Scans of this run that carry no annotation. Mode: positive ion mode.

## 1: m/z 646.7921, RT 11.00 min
peaks = [(117.0911, 565), (157.1221, 303), (175.1336, 466), (232.1134, 279), (313.2002, 387), (331.2114, 355), (337.1048, 516), (371.2419, 296), (380.2467, 552), (389.2517, 773), (409.2679, 551), (438.2895, 643), (438.7917, 385), (447.2924, 1000), (448.2976, 282), (467.3116, 640), (496.3318, 414), (505.3353, 859), (506.3369, 280), (525.3539, 279), (563.3748, 839), (621.4188, 839)]

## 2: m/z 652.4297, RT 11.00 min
peaks = [(174.0722, 212), (203.0942, 173), (209.0318, 129), (232.1147, 144), (249.0639, 183), (251.0598, 90), (307.1044, 118), (337.1058, 920), (338.1079, 171), (365.1454, 139), (447.2929, 94), (481.2304, 96), (505.3377, 112), (539.2732, 123), (563.3787, 135), (597.3115, 100), (621.4187, 135), (648.4439, 176), (648.7788, 1000), (649.1140, 968), (649.4454, 492), (649.7811, 155)]

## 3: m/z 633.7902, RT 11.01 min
peaks = [(87.0441, 289), (99.0805, 252), (108.0867, 1000), (115.0756, 343), (117.0920, 595), (137.1068, 465), (157.1231, 427), (166.1276, 308), (175.1334, 536), (186.1247, 113), (195.1480, 174), (215.1656, 81), (233.1744, 344), (331.2108, 149), (389.2522, 292), (390.2580, 98), (447.2944, 444), (448.3005, 85), (505.3316, 317), (506.3400, 104), (563.3818, 181), (621.4190, 225)]

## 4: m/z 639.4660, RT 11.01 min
peaks = [(117.0914, 606), (157.1048, 331), (175.1336, 473), (186.1258, 404), (233.1747, 261), (313.1989, 352), (331.2096, 359), (342.2210, 309), (380.2486, 494), (389.2514, 845), (409.2692, 918), (409.7705, 329), (438.2884, 765), (438.7902, 313), (447.2917, 1000), (467.3113, 733), (467.8170, 303), (496.3311, 619), (505.3343, 722), (525.3502, 368), (563.3751, 521), (621.4211, 498)]

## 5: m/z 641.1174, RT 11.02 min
peaks = [(117.0912, 725), (157.1234, 315), (175.1328, 584), (186.1239, 342), (233.1745, 278), (313.1980, 375), (331.2103, 298), (351.2274, 308), (371.2399, 279), (380.2464, 565), (389.2520, 773), (409.2682, 578), (438.2884, 675), (447.2929, 1000), (467.3098, 587), (467.8141, 381), (496.3296, 462), (496.8332, 327), (505.3338, 705), (525.3519, 348), (563.3741, 521), (621.4187, 522)]

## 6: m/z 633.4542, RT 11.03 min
peaks = [(81.0321, 158), (87.0440, 293), (99.0811, 323), (108.0863, 1000), (115.0743, 341), (117.0917, 754), (137.1064, 302), (157.1220, 434), (166.1301, 287), (175.1329, 573), (186.1243, 149), (215.1449, 97), (233.1752, 317), (313.1999, 136), (331.2119, 94), (389.2561, 377), (447.2945, 413), (448.2927, 139), (505.3347, 263), (506.3390, 116), (563.3770, 247), (621.4243, 243)]

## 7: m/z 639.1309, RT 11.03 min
peaks = [(117.0919, 574), (175.1339, 386), (186.1250, 273), (233.1758, 265), (313.1985, 336), (331.2096, 274), (351.2260, 392), (371.2402, 377), (380.2455, 568), (389.2508, 691), (409.2679, 646), (409.7692, 326), (438.2891, 750), (438.7902, 308), (447.2934, 1000), (467.3127, 634), (467.8138, 392), (496.3341, 474), (505.3356, 684), (525.3487, 337), (563.3797, 434), (621.4186, 432)]

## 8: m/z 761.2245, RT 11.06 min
peaks = [(117.0913, 599), (175.1332, 374), (233.1734, 397), (380.2487, 408), (389.2532, 507), (409.2687, 648), (409.7668, 348), (438.2885, 1000), (438.7910, 473), (447.2934, 651), (467.3077, 756), (467.8102, 376), (496.3306, 668), (505.3352, 459), (525.3549, 617), (525.8531, 355), (554.3703, 581), (554.8733, 391), (563.3749, 467), (583.3907, 374), (679.4593, 470), (737.5014, 710)]

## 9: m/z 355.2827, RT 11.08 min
peaks = [(105.0346, 130), (133.9706, 46), (149.0584, 58), (355.2812, 1000)]

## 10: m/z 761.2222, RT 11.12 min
peaks = [(117.0914, 1000), (157.1237, 570), (175.1334, 675), (186.1253, 526), (380.2461, 744), (389.2523, 611), (409.2699, 794), (409.7687, 604), (438.2881, 990), (447.2932, 901), (467.3099, 971), (467.8113, 673), (496.3315, 641), (496.8374, 596), (505.3362, 540), (525.3514, 789), (525.8531, 496), (554.3787, 630), (563.3766, 529), (621.4174, 647), (679.4603, 823), (737.5024, 818)]

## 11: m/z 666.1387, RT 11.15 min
peaks = [(115.0762, 632), (117.0915, 575), (175.1336, 550), (203.0928, 375), (232.1147, 349), (331.2110, 326), (371.2393, 542), (380.2436, 502), (380.7461, 326), (389.2520, 845), (409.2676, 1000), (438.2879, 766), (438.7884, 412), (445.2775, 430), (447.2926, 980), (467.3123, 521), (496.3297, 516), (505.3352, 709), (525.3502, 388), (563.3793, 863), (583.3986, 323), (621.4224, 725)]

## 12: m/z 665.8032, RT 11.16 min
peaks = [(115.0762, 300), (117.0911, 628), (175.1339, 733), (186.1251, 305), (233.1752, 277), (380.2450, 429), (389.2501, 732), (409.2668, 638), (409.7678, 291), (438.2946, 497), (438.7892, 260), (445.2738, 249), (447.2906, 994), (467.3081, 493), (467.8095, 335), (496.3255, 464), (496.8310, 259), (505.3350, 1000), (563.3762, 566), (621.4205, 556), (622.4227, 329), (663.4645, 344)]

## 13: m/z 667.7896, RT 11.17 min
peaks = [(115.0759, 28), (117.0906, 46), (175.1325, 46), (351.2265, 27), (371.2387, 32), (380.2467, 49), (389.2506, 78), (409.2680, 58), (438.2878, 61), (438.7902, 35), (447.2927, 82), (467.3105, 69), (496.3284, 50), (496.8354, 35), (505.3357, 71), (525.3524, 31), (554.3725, 27), (563.3786, 82), (564.3840, 27), (621.4183, 79), (622.4190, 26), (667.7902, 1000)]

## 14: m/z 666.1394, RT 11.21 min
peaks = [(99.0814, 271), (117.0917, 528), (175.1333, 388), (186.1238, 290), (233.1751, 273), (351.2236, 313), (371.2426, 339), (380.2455, 434), (389.2520, 657), (409.2677, 507), (438.2892, 477), (438.7918, 387), (447.2939, 1000), (448.2967, 307), (467.3094, 560), (467.8108, 249), (496.3312, 442), (496.8297, 252), (505.3328, 792), (525.3553, 268), (563.3761, 759), (621.4182, 697)]

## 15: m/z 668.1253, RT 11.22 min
peaks = [(117.0915, 72), (175.1337, 44), (186.1238, 40), (233.1733, 41), (351.2242, 45), (380.2463, 64), (389.2518, 99), (409.2686, 114), (409.7719, 50), (438.2889, 118), (438.7911, 59), (447.2931, 115), (467.3100, 110), (467.8127, 68), (496.3315, 95), (496.8336, 42), (505.3343, 104), (525.3546, 51), (563.3763, 93), (621.4193, 108), (622.4226, 40), (668.1262, 1000)]

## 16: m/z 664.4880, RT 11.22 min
peaks = [(117.0914, 618), (175.1336, 419), (186.1247, 305), (233.1745, 280), (331.2094, 281), (351.2261, 365), (371.2436, 292), (380.2476, 417), (380.7487, 304), (389.2532, 771), (409.2665, 750), (438.2919, 706), (438.7905, 316), (447.2934, 1000), (467.3091, 682), (467.8142, 327), (496.3318, 545), (496.8326, 295), (505.3351, 762), (525.3529, 447), (563.3751, 823), (621.4177, 806)]

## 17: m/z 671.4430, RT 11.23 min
peaks = [(174.0729, 43), (203.0925, 44), (209.0317, 33), (232.1138, 43), (307.1069, 37), (563.3781, 30), (621.4210, 31), (667.4555, 69), (667.7909, 771), (668.1256, 1000), (668.4609, 659), (668.7960, 228), (669.1277, 75)]

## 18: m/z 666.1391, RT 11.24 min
peaks = [(117.0911, 548), (175.1332, 632), (233.1758, 311), (313.1988, 409), (351.2261, 335), (380.2488, 561), (380.7469, 338), (389.2504, 762), (409.2665, 679), (409.7695, 331), (438.2894, 780), (438.7894, 345), (447.2936, 1000), (467.3109, 822), (467.8099, 303), (496.3325, 490), (505.3330, 933), (506.3367, 334), (525.3507, 450), (563.3782, 694), (621.4178, 895), (622.4203, 380)]

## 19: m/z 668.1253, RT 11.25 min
peaks = [(117.0914, 63), (175.1326, 44), (186.1248, 43), (313.1989, 55), (331.2087, 39), (351.2254, 38), (371.2421, 42), (380.2467, 69), (389.2513, 86), (409.2686, 86), (409.7693, 40), (438.2898, 108), (438.7905, 41), (447.2919, 133), (467.3092, 104), (467.8117, 38), (496.3315, 59), (505.3361, 102), (525.3516, 40), (563.3763, 91), (621.4177, 106), (668.1257, 1000)]

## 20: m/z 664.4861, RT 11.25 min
peaks = [(117.0911, 515), (157.1051, 276), (175.1335, 376), (186.1246, 368), (351.2265, 282), (380.2479, 464), (380.7473, 284), (389.2507, 768), (409.2664, 614), (409.7685, 343), (438.2908, 703), (438.7878, 285), (447.2923, 1000), (467.3101, 682), (467.8120, 310), (496.3304, 483), (496.8311, 312), (505.3354, 838), (525.3511, 324), (563.3757, 663), (621.4184, 781), (622.4234, 314)]

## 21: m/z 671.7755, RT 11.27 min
peaks = [(174.0736, 49), (203.0922, 49), (209.0322, 50), (232.1147, 57), (249.0629, 62), (261.1346, 33), (307.1052, 53), (365.1460, 65), (423.1905, 38), (447.2947, 46), (481.2306, 43), (505.3359, 57), (563.3737, 52), (597.3090, 45), (621.4174, 74), (622.4178, 35), (655.3561, 36), (667.7889, 175), (668.1255, 1000), (668.4589, 789), (668.7936, 411), (669.1283, 112)]

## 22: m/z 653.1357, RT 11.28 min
peaks = [(87.0446, 70), (99.0815, 77), (108.0862, 301), (115.0765, 71), (117.0907, 158), (137.1073, 67), (157.1216, 97), (166.1285, 56), (175.1337, 139), (176.1355, 33), (186.1246, 68), (195.1499, 51), (233.1734, 127), (331.2105, 39), (337.1044, 1000), (338.1090, 222), (371.2399, 35), (389.2508, 84), (447.2930, 79), (505.3368, 101), (563.3752, 49), (621.4129, 66)]

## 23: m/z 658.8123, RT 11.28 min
peaks = [(117.0912, 705), (157.1225, 354), (175.1320, 510), (233.1754, 319), (331.2101, 363), (351.2258, 334), (371.2419, 340), (380.2463, 497), (389.2506, 709), (409.2674, 700), (409.7730, 336), (438.2875, 815), (438.7931, 375), (447.2961, 1000), (467.3106, 798), (467.8118, 429), (496.3283, 662), (496.8324, 427), (505.3362, 878), (525.3500, 411), (563.3781, 446), (621.4179, 467)]

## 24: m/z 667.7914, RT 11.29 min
peaks = [(117.0913, 39), (175.1330, 35), (186.1241, 24), (313.1994, 27), (331.2090, 28), (351.2260, 27), (371.2408, 24), (380.2467, 47), (389.2510, 62), (409.2683, 62), (409.7697, 28), (438.2899, 71), (438.7891, 28), (447.2932, 86), (467.3098, 63), (496.3321, 40), (496.8313, 24), (505.3338, 68), (525.3514, 31), (563.3755, 62), (621.4180, 72), (667.7913, 1000)]

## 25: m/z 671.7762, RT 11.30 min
peaks = [(174.0742, 62), (203.0930, 62), (209.0308, 47), (232.1164, 43), (247.0485, 42), (249.0633, 70), (261.1360, 46), (307.1049, 54), (365.1484, 46), (447.2950, 38), (505.3351, 55), (539.2692, 42), (563.3762, 58), (597.3159, 43), (621.4177, 54), (655.3536, 47), (667.7919, 151), (668.1254, 1000), (668.4601, 820), (668.7942, 416), (669.1293, 110), (669.4611, 45)]

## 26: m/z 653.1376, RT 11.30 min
peaks = [(87.0451, 91), (99.0812, 68), (108.0864, 148), (115.0756, 121), (117.0921, 159), (137.1080, 83), (157.1029, 35), (157.1231, 99), (166.1272, 60), (175.1342, 142), (186.1260, 39), (233.1752, 115), (331.2160, 31), (337.1056, 1000), (338.1098, 179), (389.2495, 74), (447.2965, 84), (505.3327, 94), (506.3419, 40), (563.3787, 95), (621.4235, 81)]

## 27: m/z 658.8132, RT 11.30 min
peaks = [(117.0914, 804), (157.1041, 305), (157.1215, 319), (175.1341, 583), (186.1247, 377), (233.1752, 408), (313.1987, 384), (351.2263, 366), (371.2410, 324), (380.2473, 637), (389.2516, 868), (409.2679, 838), (438.2903, 858), (438.7906, 424), (447.2949, 1000), (467.3117, 923), (496.3353, 744), (496.8334, 420), (505.3353, 927), (525.3520, 388), (563.3774, 557), (621.4188, 486)]

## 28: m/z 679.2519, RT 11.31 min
peaks = [(337.1060, 463), (338.1091, 112), (365.1362, 1000), (366.1407, 245), (367.1444, 35)]

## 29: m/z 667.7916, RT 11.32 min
peaks = [(117.0913, 39), (175.1336, 33), (186.1243, 24), (313.1992, 24), (351.2245, 26), (371.2420, 24), (380.2478, 40), (389.2513, 59), (409.2677, 53), (438.2894, 66), (438.7894, 24), (447.2927, 82), (467.3099, 59), (467.8114, 29), (496.3318, 42), (496.8320, 31), (505.3348, 70), (506.3388, 24), (525.3542, 35), (563.3757, 61), (621.4182, 57), (667.7918, 1000)]

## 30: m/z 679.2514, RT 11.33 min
peaks = [(337.1050, 446), (338.1087, 101), (365.1369, 1000), (366.1402, 177), (367.1464, 40), (389.2500, 33), (495.2680, 80), (496.2694, 31), (551.3292, 75), (552.3289, 41), (607.3865, 90), (663.4572, 81), (664.4611, 43), (676.7938, 49), (677.1146, 31), (677.4556, 34)]

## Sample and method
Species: Homo sapiens
MS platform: maXis
Preparation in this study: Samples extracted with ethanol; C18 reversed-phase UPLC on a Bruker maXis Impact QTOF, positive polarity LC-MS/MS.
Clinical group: healthy late preterm infant
Method: C18 RP-UPLC maXis Impact positive mode
Material: oral cavity swab
MassIVE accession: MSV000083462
